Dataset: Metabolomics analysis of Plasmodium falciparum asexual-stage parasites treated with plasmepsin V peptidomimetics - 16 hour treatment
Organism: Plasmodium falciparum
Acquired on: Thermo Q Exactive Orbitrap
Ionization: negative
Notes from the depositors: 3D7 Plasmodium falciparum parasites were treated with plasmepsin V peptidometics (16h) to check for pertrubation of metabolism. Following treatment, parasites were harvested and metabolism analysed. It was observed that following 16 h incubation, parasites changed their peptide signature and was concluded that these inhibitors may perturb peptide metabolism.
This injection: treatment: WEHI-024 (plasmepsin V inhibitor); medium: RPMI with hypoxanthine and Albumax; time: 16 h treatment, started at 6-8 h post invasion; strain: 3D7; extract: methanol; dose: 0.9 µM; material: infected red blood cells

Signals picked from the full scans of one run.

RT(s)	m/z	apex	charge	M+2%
336	817.400	7.7e4	-	-
337	122.982	1.4e5	-	-
337	294.959	1.1e5	-	-
338	621.816	1.7e5	-	-
339	122.958	1.3e5	-	-
339	100.979	1.1e5	-	-
339	206.930	8.3e4	-	-
340	844.576	6.8e4	-	-
340	845.644	6.6e4	-	-
341	526.833	2.5e5	-	-
341	295.405	2.1e5	-	-
342	188.962	1.4e5	-	-
342	779.581	9.4e4	-	-
343	188.967	2.3e5	-	-
343	228.969	1.8e5	-	-
343	228.888	1.4e5	-	-
343	100.998	1.0e5	-	-
343	206.982	8.8e4	-	-
344	122.952	1.3e5	-	-
344	100.973	8.5e4	-	-
344	560.818	7.5e4	-	-
344	580.814	7.4e4	-	-
344	774.547	7.1e4	-	-
344	931.192	6.3e4	-	-
345	294.849	6.3e4	-	-
346	504.859	8.9e4	-	-
346	277.145	7.1e4	-	-
347	957.657	1.1e5	-	-
347	633.298	9.2e4	-	-
347	801.507	6.5e4	-	-
348	736.799	1.2e5	-	-
348	91.639	8.9e4	-	-
348	400.813	8.6e4	-	-
348	513.330	8.1e4	-	-
348	666.782	7.9e4	-	-
348	180.973	7.6e4	-	-
348	738.112	7.4e4	-	-
350	560.317	8.9e4	-	-
350	282.940	8.6e4	-	-
351	122.984	1.2e5	-	-
